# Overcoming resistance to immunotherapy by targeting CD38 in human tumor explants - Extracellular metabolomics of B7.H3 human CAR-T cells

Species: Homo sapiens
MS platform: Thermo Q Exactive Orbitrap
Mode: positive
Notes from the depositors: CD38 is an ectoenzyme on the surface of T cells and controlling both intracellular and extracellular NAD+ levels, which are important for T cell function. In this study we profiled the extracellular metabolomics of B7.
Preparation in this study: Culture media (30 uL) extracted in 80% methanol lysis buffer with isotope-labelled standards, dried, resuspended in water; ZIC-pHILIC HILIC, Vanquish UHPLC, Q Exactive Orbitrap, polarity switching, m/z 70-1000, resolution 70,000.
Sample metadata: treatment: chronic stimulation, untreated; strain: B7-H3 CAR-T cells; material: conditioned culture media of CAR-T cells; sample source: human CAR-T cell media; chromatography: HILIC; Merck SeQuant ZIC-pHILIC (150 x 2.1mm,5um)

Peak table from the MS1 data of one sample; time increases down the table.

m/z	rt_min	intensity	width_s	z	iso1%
146.081	14.08	1.6e6	18	-	-
175.136	14.08	1.6e6	14	-	-
73.063	14.08	6.2e5	9	-	-
387.186	14.08	4.1e5	25	-	-
180.074	14.08	4.0e5	30	-	-
157.109	14.10	2.7e6	27	-	-
117.074	14.10	6.7e5	21	-	-
173.104	14.10	6.4e5	12	-	-
238.115	14.10	6.0e5	20	-	-
87.079	14.10	4.4e5	14	-	-
561.297	14.10	3.2e5	21	-	-
126.066	14.10	3.2e5	27	-	-
98.060	14.10	2.7e5	14	-	-
140.082	14.10	2.5e5	8	-	-
145.108	14.12	2.4e6	23	-	-
159.096	14.12	1.0e6	23	-	-
372.216	14.12	9.5e5	27	-	-
146.093	14.12	8.8e5	29	-	-
893.545	14.12	7.7e5	15	1	35
359.239	14.12	6.4e5	20	-	-
351.236	14.12	6.0e5	17	-	-
368.196	14.12	4.3e5	24	-	-
166.086	14.12	3.1e5	162	-	-
128.082	14.12	3.0e5	23	-	-
545.326	14.14	2.0e6	24	-	-
174.088	14.14	4.6e5	15	-	-
184.124	14.16	7.3e5	21	-	-
167.082	14.18	2.3e5	146	-	-
113.071	14.20	4.0e5	43	-	-
409.169	14.20	3.0e5	10	-	-
129.074	14.20	2.4e5	13	-	-
111.055	14.22	2.6e5	15	-	-
185.093	14.24	2.6e5	17	-	-
154.109	14.24	2.4e5	32	-	-
589.288	14.24	2.3e5	9	-	-
219.083	14.26	1.7e6	20	-	-
393.195	14.26	1.2e6	12	1	19
415.177	14.28	4.1e5	13	-	-
235.057	14.31	3.9e5	15	-	-
270.148	14.31	2.9e5	12	-	-
241.065	14.33	2.5e5	12	-	-
175.088	14.33	2.5e5	10	-	-
83.060	14.35	1.6e6	19	-	-
253.096	14.35	6.4e5	18	-	-
158.081	14.39	2.5e5	199	-	-
74.097	14.43	5.8e5	203	-	-
175.059	14.47	2.7e5	27	-	-
190.132	14.53	3.2e5	22	-	-
114.091	14.55	1.7e6	27	-	-
144.113	14.55	5.3e5	19	-	-
144.982	14.57	5.3e5	195	-	-
154.045	14.57	2.6e5	192	-	-
104.071	14.63	1.6e6	25	-	-
202.180	14.63	6.0e5	308	-	-
128.107	14.63	4.3e5	199	-	-
142.948	14.63	2.5e5	176	-	-
130.050	14.65	7.6e5	22	-	-
175.056	14.65	3.9e5	8	-	-
149.023	14.67	7.9e5	199	-	-
235.092	14.67	7.2e5	21	-	-
146.980	14.67	2.3e5	196	-	-
304.900	14.69	2.4e5	176	-	-
146.081	14.74	1.7e6	36	-	-
112.087	14.74	1.6e6	152	-	-
83.060	14.74	1.6e6	171	-	-
155.107	14.76	3.9e5	182	-	-
226.180	14.78	2.3e5	174	-	-
149.071	14.84	2.9e5	194	-	-
175.182	14.84	2.8e5	24	-	-
400.888	14.84	2.3e5	174	-	-
142.123	14.90	2.4e5	201	-	-
95.060	14.90	2.4e5	49	-	-
190.108	14.92	9.1e5	171	-	-
110.071	14.92	4.6e5	175	-	-
240.142	14.94	2.3e5	188	-	-
128.071	15.10	2.7e6	102	-	-
290.269	15.12	2.3e5	207	-	-
158.154	15.16	5.1e5	210	-	-
171.149	15.18	3.0e5	203	-	-
104.071	15.28	2.5e6	147	-	-
119.090	15.28	3.1e5	209	-	-
146.081	15.29	1.8e6	155	-	-
239.139	15.29	1.6e6	194	-	-
147.077	15.29	1.4e6	110	1	7
130.050	15.29	1.2e6	120	1	6
88.076	15.29	1.1e6	204	-	-
152.047	15.29	6.8e5	200	-	-
148.061	15.29	2.7e5	115	-	-
198.113	15.29	2.5e5	191	-	-
127.087	15.29	2.4e5	203	-	-
143.082	15.29	2.4e5	192	-	-
114.091	15.31	2.1e6	170	-	-
169.134	15.37	2.4e5	204	-	-
166.071	15.39	3.6e5	117	-	-
262.888	15.43	4.6e5	19	-	-
284.870	15.43	2.8e5	19	-	-
257.933	15.45	9.6e5	19	-	-
284.197	15.45	4.1e5	153	-	-
130.159	15.49	1.9e6	187	-	-
187.144	15.49	3.0e5	198	-	-
